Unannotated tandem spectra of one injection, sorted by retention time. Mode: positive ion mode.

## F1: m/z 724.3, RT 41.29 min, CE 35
(317.2, 42)
(446.1, 438)
(465.1, 226)
(576.2, 109)
(594.2, 999)
(706.2, 100)

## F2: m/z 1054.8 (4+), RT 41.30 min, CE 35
(840.9, 353)
(902.6, 267)
(954.9, 466)
(960.7, 428)
(973.0, 271)
(974.8, 537)
(988.5, 648)
(1001.5, 407)
(1026.3, 530)
(1037.4, 714)
(1103.9, 882)
(1117.9, 244)
(1148.0, 999)
(1167.5, 264)
(1188.4, 415)
(1278.2, 299)
(1307.1, 229)
(1316.1, 577)
(1357.2, 258)
(1456.0, 295)
(1473.2, 281)
(1509.3, 266)

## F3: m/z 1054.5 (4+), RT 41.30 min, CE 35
(327.1, 255)
(403.4, 117)
(719.9, 130)
(892.8, 219)
(896.6, 280)
(930.2, 155)
(933.3, 236)
(1007.7, 161)
(1010.8, 999)
(1036.2, 162)
(1141.7, 241)
(1183.1, 116)
(1184.2, 154)
(1211.7, 291)
(1232.3, 243)
(1240.7, 337)
(1271.5, 303)
(1467.8, 232)
(1479.9, 150)
(1486.5, 116)
(1508.3, 241)
(1764.4, 122)

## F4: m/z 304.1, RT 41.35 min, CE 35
(268.0, 31)
(286.1, 999)

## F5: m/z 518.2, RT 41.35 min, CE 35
(356.1, 999)
(482.3, 37)
(500.2, 86)

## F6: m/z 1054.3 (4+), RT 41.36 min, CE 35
(857.2, 394)
(872.9, 250)
(884.6, 154)
(960.7, 523)
(1008.0, 239)
(1011.0, 224)
(1016.4, 478)
(1036.1, 294)
(1037.5, 229)
(1118.2, 175)
(1123.9, 448)
(1138.0, 426)
(1148.0, 999)
(1151.8, 241)
(1174.8, 308)
(1188.8, 230)
(1245.0, 283)
(1276.2, 150)
(1284.8, 303)
(1301.1, 182)
(1316.3, 415)
(1604.4, 182)

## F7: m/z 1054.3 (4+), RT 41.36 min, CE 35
(471.3, 286)
(841.6, 391)
(877.5, 499)
(919.4, 600)
(920.3, 264)
(951.6, 350)
(953.0, 360)
(976.7, 258)
(990.1, 999)
(997.0, 354)
(1010.3, 381)
(1016.1, 849)
(1023.7, 694)
(1036.5, 352)
(1039.1, 345)
(1039.8, 500)
(1118.0, 329)
(1188.7, 490)
(1319.3, 547)
(1375.6, 602)
(1520.7, 497)
(1558.8, 234)

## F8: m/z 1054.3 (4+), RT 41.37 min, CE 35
(540.4, 133)
(783.5, 281)
(878.0, 132)
(890.2, 135)
(912.5, 203)
(1037.9, 166)
(1124.4, 192)
(1148.2, 999)
(1159.4, 141)
(1169.5, 164)
(1175.2, 188)
(1223.5, 288)
(1269.4, 124)
(1278.4, 137)
(1307.7, 121)
(1311.1, 254)
(1316.2, 479)
(1316.8, 566)
(1317.5, 119)
(1378.7, 226)
(1732.1, 139)
(1786.6, 113)

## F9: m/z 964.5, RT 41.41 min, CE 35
(306.2, 73)
(432.3, 56)
(450.2, 106)
(468.2, 999)
(612.4, 52)
(630.2, 135)
(784.4, 115)
(802.4, 794)
(946.4, 122)

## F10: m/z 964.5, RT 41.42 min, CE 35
(306.1, 47)
(432.2, 53)
(450.2, 84)
(451.2, 33)
(466.1, 40)
(468.2, 999)
(469.3, 285)
(612.3, 58)
(630.3, 141)
(631.4, 54)
(784.5, 61)
(785.4, 75)
(802.4, 553)
(803.4, 458)
(946.4, 105)
(947.5, 100)

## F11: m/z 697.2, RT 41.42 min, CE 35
(287.1, 360)
(303.1, 256)
(329.1, 71)
(345.1, 39)
(413.1, 78)
(449.2, 432)
(473.3, 44)
(491.0, 80)
(517.2, 65)
(535.3, 182)
(539.2, 34)
(551.0, 999)
(557.1, 46)
(575.2, 84)
(593.0, 46)
(661.1, 34)
(678.5, 36)
(679.2, 125)
(686.8, 31)

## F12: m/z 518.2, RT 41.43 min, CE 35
(356.1, 999)
(482.3, 36)
(500.2, 95)

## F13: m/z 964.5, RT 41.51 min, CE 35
(306.2, 49)
(432.3, 40)
(450.3, 97)
(466.2, 42)
(468.3, 999)
(612.3, 38)
(630.4, 123)
(784.4, 114)
(802.5, 724)
(946.5, 102)

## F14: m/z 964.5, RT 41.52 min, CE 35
(306.2, 68)
(432.2, 49)
(450.3, 123)
(466.3, 38)
(468.2, 999)
(469.3, 282)
(612.4, 46)
(630.3, 164)
(631.4, 47)
(784.4, 77)
(785.4, 69)
(802.4, 574)
(803.4, 358)
(946.4, 93)
(947.4, 77)

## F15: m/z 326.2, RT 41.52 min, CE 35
(146.8, 33)
(162.9, 50)
(268.1, 104)
(269.1, 410)
(270.1, 63)
(273.0, 31)
(308.3, 208)
(309.0, 999)
(317.1, 61)

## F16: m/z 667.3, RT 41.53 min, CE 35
(389.1, 362)
(408.2, 288)
(519.2, 212)
(520.1, 35)
(537.1, 999)
(649.2, 140)

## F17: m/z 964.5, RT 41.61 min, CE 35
(306.2, 61)
(432.3, 50)
(450.2, 143)
(466.3, 33)
(468.2, 999)
(612.1, 32)
(630.3, 142)
(784.5, 161)
(802.4, 666)
(946.5, 158)

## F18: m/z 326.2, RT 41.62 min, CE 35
(162.9, 57)
(268.1, 73)
(269.2, 405)
(270.1, 117)
(308.1, 133)
(308.9, 999)
(317.1, 62)

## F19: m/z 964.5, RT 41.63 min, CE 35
(306.1, 84)
(432.2, 70)
(450.4, 118)
(451.3, 41)
(468.2, 999)
(469.3, 336)
(630.3, 56)
(631.4, 44)
(784.5, 41)
(785.4, 53)
(802.4, 380)
(803.4, 356)
(929.7, 32)
(946.4, 119)
(947.6, 140)

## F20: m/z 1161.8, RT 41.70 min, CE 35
(565.4, 218)
(673.3, 244)
(783.3, 659)
(824.6, 317)
(854.9, 518)
(946.8, 245)
(960.3, 712)
(964.8, 484)
(981.3, 422)
(1002.6, 260)
(1005.3, 358)
(1014.8, 794)
(1020.6, 517)
(1026.9, 848)
(1030.0, 166)
(1052.5, 999)
(1073.4, 357)
(1081.6, 283)
(1117.3, 457)
(1119.0, 575)
(1120.9, 198)
(1139.2, 251)

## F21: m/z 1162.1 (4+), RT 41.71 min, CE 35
(765.7, 215)
(783.2, 186)
(923.5, 231)
(1020.6, 434)
(1070.0, 167)
(1097.7, 368)
(1130.4, 175)
(1134.3, 188)
(1139.2, 233)
(1174.8, 794)
(1223.8, 141)
(1225.2, 513)
(1267.0, 260)
(1274.7, 233)
(1275.4, 177)
(1329.5, 235)
(1332.1, 561)
(1332.7, 335)
(1372.6, 212)
(1407.3, 278)
(1530.5, 999)
(1583.4, 272)

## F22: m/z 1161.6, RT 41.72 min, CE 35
(459.2, 388)
(611.2, 119)
(765.3, 96)
(783.4, 169)
(819.0, 523)
(857.4, 407)
(898.8, 999)
(932.4, 230)
(1015.4, 103)
(1016.5, 784)
(1020.5, 362)
(1080.5, 103)

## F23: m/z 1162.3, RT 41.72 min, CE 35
(429.0, 194)
(512.4, 174)
(529.3, 180)
(656.9, 184)
(712.3, 277)
(765.3, 493)
(883.9, 147)
(990.9, 216)
(1020.6, 576)
(1021.3, 328)
(1088.7, 154)
(1097.6, 999)
(1119.1, 209)
(1120.4, 205)
(1125.4, 284)
(1130.1, 223)
(1131.0, 182)
(1134.3, 196)
(1138.8, 239)
(1139.5, 464)
(1146.7, 338)
(1149.6, 145)

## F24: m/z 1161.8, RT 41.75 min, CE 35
(582.4, 194)
(685.4, 136)
(712.2, 149)
(749.5, 224)
(774.3, 141)
(819.3, 192)
(836.4, 188)
(895.0, 160)
(909.0, 194)
(917.7, 256)
(981.0, 252)
(982.1, 154)
(988.5, 445)
(993.4, 127)
(1020.4, 999)
(1029.7, 198)
(1072.5, 131)
(1103.0, 162)
(1112.4, 229)
(1136.4, 375)
(1145.0, 154)
(1147.4, 315)

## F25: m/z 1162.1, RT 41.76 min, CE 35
(528.0, 282)
(597.7, 244)
(765.4, 228)
(783.9, 999)
(850.4, 255)
(963.7, 373)
(990.6, 406)
(999.6, 170)
(1015.2, 226)
(1038.3, 452)
(1088.7, 519)
(1097.4, 365)
(1112.2, 175)
(1124.4, 561)
(1125.4, 365)
(1126.4, 217)
(1132.0, 236)
(1134.2, 527)
(1139.3, 755)
(1140.2, 317)
(1142.7, 941)
(1145.7, 198)

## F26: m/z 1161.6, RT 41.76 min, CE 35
(450.4, 260)
(531.1, 237)
(546.2, 294)
(672.3, 169)
(689.5, 359)
(712.2, 215)
(765.4, 105)
(811.1, 672)
(819.4, 304)
(863.3, 259)
(876.6, 169)
(922.1, 423)
(968.5, 790)
(999.9, 999)
(1011.7, 147)
(1015.6, 449)
(1049.8, 363)
(1075.6, 608)
(1110.2, 767)
(1139.6, 984)
(1143.4, 767)

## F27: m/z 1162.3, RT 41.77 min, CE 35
(657.0, 108)
(774.9, 160)
(783.6, 409)
(792.7, 201)
(827.2, 182)
(828.0, 162)
(845.1, 125)
(883.5, 137)
(977.4, 129)
(990.3, 138)
(1020.7, 999)
(1021.4, 246)
(1032.5, 104)
(1088.7, 301)
(1092.5, 132)
(1097.6, 252)
(1098.3, 121)
(1120.4, 212)
(1124.8, 346)
(1129.6, 105)
(1138.9, 441)
(1139.5, 507)

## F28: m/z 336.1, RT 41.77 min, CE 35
(121.9, 31)
(183.0, 37)
(215.1, 364)
(304.1, 999)
(318.1, 130)

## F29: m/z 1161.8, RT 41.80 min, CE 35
(559.3, 99)
(657.3, 225)
(703.9, 93)
(783.3, 158)
(819.3, 604)
(827.4, 177)
(884.1, 190)
(891.5, 177)
(895.4, 140)
(950.5, 115)
(964.0, 266)
(969.1, 182)
(990.6, 119)
(1010.3, 127)
(1014.9, 419)
(1060.9, 160)
(1076.7, 194)
(1080.8, 126)
(1120.1, 186)
(1135.1, 384)
(1139.1, 999)
(1144.0, 183)

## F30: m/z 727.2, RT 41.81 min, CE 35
(317.1, 999)
(359.1, 118)
(429.0, 104)
(459.2, 106)
(460.9, 79)
(466.9, 75)
(479.0, 233)
(499.4, 79)
(547.2, 62)
(565.0, 619)
(580.5, 121)
(582.0, 103)
(596.4, 129)
(667.8, 70)
(677.9, 133)
(690.4, 72)
(691.9, 99)
(694.4, 73)
(704.4, 107)
(707.2, 106)
(708.3, 276)
(709.4, 184)

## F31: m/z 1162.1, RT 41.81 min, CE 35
(511.8, 298)
(640.9, 444)
(739.0, 430)
(765.4, 495)
(783.5, 733)
(792.3, 362)
(819.2, 321)
(834.5, 249)
(845.3, 199)
(891.6, 325)
(942.5, 229)
(973.6, 145)
(1006.3, 172)
(1039.7, 221)
(1092.0, 288)
(1094.5, 193)
(1116.2, 346)
(1124.6, 999)
(1129.8, 516)
(1134.1, 819)
(1139.0, 277)
(1144.8, 512)

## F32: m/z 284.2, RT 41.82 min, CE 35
(225.0, 999)

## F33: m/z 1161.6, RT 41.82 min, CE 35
(813.3, 136)
(819.2, 202)
(852.9, 173)
(863.8, 426)
(904.3, 119)
(973.6, 307)
(978.5, 352)
(981.4, 300)
(993.4, 257)
(996.4, 999)
(1055.7, 506)
(1057.0, 637)
(1077.0, 387)
(1107.9, 238)
(1111.1, 436)
(1112.8, 151)
(1125.0, 439)
(1131.8, 254)
(1135.2, 277)
(1142.2, 262)
(1143.5, 400)
(1148.1, 879)

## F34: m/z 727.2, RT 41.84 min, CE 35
(317.1, 999)
(359.1, 166)
(369.4, 37)
(414.9, 39)
(461.0, 122)
(479.3, 185)
(547.0, 49)
(565.0, 462)
(631.4, 37)
(648.9, 75)
(658.6, 125)
(661.5, 111)
(667.8, 55)
(670.1, 75)
(671.8, 47)
(675.4, 74)
(682.0, 99)
(683.3, 39)
(692.3, 43)
(708.3, 72)
(709.3, 76)
(710.6, 50)

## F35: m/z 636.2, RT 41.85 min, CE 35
(301.2, 130)
(345.1, 92)
(430.2, 291)
(456.2, 64)
(474.1, 999)
(618.2, 65)

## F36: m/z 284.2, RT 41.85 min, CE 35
(225.1, 999)

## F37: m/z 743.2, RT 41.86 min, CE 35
(287.1, 244)
(329.2, 77)
(431.2, 73)
(449.2, 151)
(581.0, 43)
(593.2, 66)
(611.2, 999)
(657.0, 76)
(725.2, 46)

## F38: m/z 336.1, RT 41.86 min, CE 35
(121.9, 44)
(183.0, 33)
(214.9, 393)
(304.0, 999)
(318.3, 125)

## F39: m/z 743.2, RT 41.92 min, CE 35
(287.1, 219)
(329.2, 92)
(431.2, 64)
(449.2, 134)
(581.2, 47)
(593.2, 70)
(611.1, 999)

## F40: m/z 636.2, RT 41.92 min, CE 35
(301.2, 131)
(345.1, 81)
(430.2, 273)
(456.1, 70)
(474.1, 999)
(618.1, 51)

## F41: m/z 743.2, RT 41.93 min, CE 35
(287.1, 179)
(329.1, 120)
(383.1, 39)
(419.2, 44)
(431.1, 95)
(449.1, 151)
(461.1, 32)
(563.2, 41)
(581.1, 61)
(593.2, 88)
(611.1, 999)
(612.2, 235)
(725.1, 39)

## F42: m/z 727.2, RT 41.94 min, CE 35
(302.1, 60)
(317.2, 999)
(359.2, 255)
(383.2, 46)
(400.5, 43)
(425.0, 49)
(461.2, 62)
(479.2, 73)
(529.2, 53)
(544.0, 53)
(565.1, 489)
(566.6, 39)
(596.4, 48)
(626.1, 60)
(644.4, 49)
(696.2, 39)
(699.0, 61)
(699.7, 52)
(705.5, 76)
(708.2, 254)
(709.2, 166)
(714.8, 48)

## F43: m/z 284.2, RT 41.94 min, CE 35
(225.0, 999)

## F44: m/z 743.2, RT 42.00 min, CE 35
(287.1, 206)
(329.1, 102)
(431.1, 80)
(449.2, 134)
(563.2, 41)
(581.2, 53)
(593.1, 77)
(611.1, 999)

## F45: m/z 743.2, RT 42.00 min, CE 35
(287.1, 145)
(329.1, 98)
(383.1, 39)
(419.1, 38)
(431.2, 73)
(449.2, 168)
(461.2, 34)
(563.1, 45)
(581.1, 63)
(593.1, 77)
(611.1, 999)
(612.2, 181)
(725.1, 33)

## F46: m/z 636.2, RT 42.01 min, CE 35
(301.2, 142)
(323.2, 32)
(345.1, 93)
(430.1, 266)
(456.1, 86)
(474.1, 999)
(618.1, 59)

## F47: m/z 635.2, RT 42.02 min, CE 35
(199.1, 30)
(217.0, 42)
(251.2, 96)
(279.1, 80)
(291.2, 213)
(295.2, 39)
(311.0, 531)
(323.1, 999)
(325.2, 49)
(335.3, 31)
(341.1, 448)
(365.1, 35)
(437.2, 33)
(472.5, 41)
(473.2, 65)
(485.3, 31)
(591.2, 34)
(616.2, 36)
(617.1, 43)

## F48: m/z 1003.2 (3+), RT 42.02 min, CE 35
(643.7, 366)
(713.6, 264)
(810.8, 396)
(814.6, 349)
(856.3, 239)
(924.4, 233)
(925.4, 260)
(929.9, 348)
(975.7, 269)
(978.5, 501)
(985.4, 610)
(1072.4, 396)
(1097.5, 999)
(1123.9, 529)
(1157.6, 602)
(1176.2, 469)
(1215.5, 253)
(1231.8, 915)
(1233.8, 519)
(1234.5, 560)
(1424.8, 247)
(1583.4, 389)

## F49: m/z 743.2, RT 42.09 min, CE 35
(287.1, 167)
(329.1, 115)
(383.1, 35)
(419.1, 39)
(431.1, 71)
(449.2, 151)
(461.1, 31)
(581.1, 58)
(593.1, 82)
(611.1, 999)
(612.1, 244)
(725.3, 34)

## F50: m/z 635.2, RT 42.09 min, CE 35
(187.0, 39)
(199.1, 30)
(217.0, 41)
(251.1, 42)
(279.0, 66)
(291.2, 193)
(311.2, 374)
(323.2, 999)
(341.0, 295)
(472.3, 55)
(473.3, 67)
(616.6, 37)
(617.3, 35)

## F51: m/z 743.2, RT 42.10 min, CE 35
(287.1, 144)
(288.1, 88)
(329.1, 83)
(330.2, 85)
(419.1, 39)
(420.1, 41)
(431.1, 75)
(432.3, 51)
(449.3, 83)
(450.2, 154)
(451.3, 81)
(564.2, 63)
(565.4, 55)
(582.2, 64)
(583.1, 76)
(593.2, 38)
(594.2, 109)
(595.2, 64)
(611.2, 335)
(612.2, 999)
(613.2, 686)
(726.6, 68)

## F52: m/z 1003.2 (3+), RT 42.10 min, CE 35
(542.9, 488)
(713.4, 617)
(814.4, 509)
(827.1, 626)
(841.1, 492)
(863.5, 714)
(875.1, 537)
(922.4, 770)
(947.4, 586)
(960.4, 520)
(965.3, 741)
(1082.0, 999)
(1130.0, 581)
(1138.5, 618)
(1140.7, 629)
(1228.4, 497)
(1233.8, 643)
(1246.6, 659)
(1271.7, 744)
(1278.5, 458)
(1309.7, 858)
(1316.5, 412)

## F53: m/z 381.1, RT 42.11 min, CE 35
(145.0, 41)
(163.0, 999)
(300.1, 37)
(308.4, 69)
(309.1, 37)
(333.6, 32)
(353.0, 31)
(362.5, 50)
(363.2, 99)
(372.0, 56)
(375.6, 34)

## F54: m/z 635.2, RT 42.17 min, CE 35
(187.2, 41)
(198.9, 45)
(251.2, 55)
(279.1, 48)
(291.1, 182)
(308.2, 46)
(309.4, 49)
(311.2, 518)
(323.1, 999)
(341.2, 437)
(389.2, 39)
(472.6, 240)
(473.4, 157)
(474.4, 43)
(503.2, 48)
(519.1, 49)
(555.1, 40)
(582.9, 47)
(608.6, 42)
(616.5, 47)
(617.3, 135)
(624.7, 45)

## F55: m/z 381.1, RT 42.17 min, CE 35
(145.0, 39)
(162.9, 999)
(308.4, 86)
(334.9, 101)
(336.4, 36)
(343.4, 39)
(349.1, 45)
(362.6, 127)
(363.3, 84)
(372.4, 73)
(373.0, 41)
(380.8, 36)

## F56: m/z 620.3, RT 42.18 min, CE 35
(270.2, 36)
(288.2, 97)
(306.2, 114)
(372.2, 37)
(408.2, 46)
(432.3, 432)
(450.2, 999)
(458.3, 839)
(468.3, 629)
(602.0, 48)
(602.6, 42)

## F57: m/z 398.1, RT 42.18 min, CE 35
(163.0, 927)
(379.3, 73)
(380.2, 133)
(380.9, 999)
(389.1, 54)

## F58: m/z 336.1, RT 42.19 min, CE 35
(121.9, 36)
(143.1, 46)
(165.9, 56)
(170.9, 77)
(214.9, 436)
(304.0, 999)
(318.1, 308)

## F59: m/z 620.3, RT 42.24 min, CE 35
(252.1, 36)
(288.1, 92)
(306.2, 110)
(408.3, 33)
(432.2, 398)
(450.3, 999)
(458.4, 891)
(468.2, 620)
(602.4, 34)

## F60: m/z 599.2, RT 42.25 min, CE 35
(461.1, 180)
(479.0, 100)
(485.1, 61)
(515.0, 43)
(527.1, 108)
(545.1, 124)
(563.1, 999)
(581.0, 923)

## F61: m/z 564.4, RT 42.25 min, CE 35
(547.3, 999)

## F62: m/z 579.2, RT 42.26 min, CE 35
(244.1, 32)
(360.3, 55)
(373.1, 104)
(417.2, 356)
(457.1, 188)
(459.2, 93)
(483.1, 65)
(488.8, 43)
(495.2, 52)
(513.1, 165)
(525.1, 61)
(541.2, 30)
(543.1, 206)
(547.9, 119)
(552.8, 34)
(556.7, 219)
(561.1, 999)
(561.9, 131)
(570.4, 71)

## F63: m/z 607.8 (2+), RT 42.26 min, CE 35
(296.1, 114)
(399.3, 109)
(417.3, 219)
(508.6, 150)
(517.5, 136)
(561.2, 156)
(562.1, 96)
(576.8, 133)
(581.7, 291)
(585.2, 392)
(585.9, 155)
(589.6, 359)
(590.4, 999)
(599.2, 390)
(659.2, 169)
(701.2, 86)
(758.4, 148)
(798.3, 537)
(799.3, 147)
(919.4, 186)
(920.5, 133)
(1016.4, 96)

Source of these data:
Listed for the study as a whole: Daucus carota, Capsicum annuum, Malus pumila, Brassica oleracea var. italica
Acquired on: LTQ-FT (Thermo Fisher Scientific)
This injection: tissue: fruit; organism: Capsicum annuum; isolate: KDRI2022_SE62_KP008
Dataset: LC-MS analysis of 15 vegetables and fruits
Accession: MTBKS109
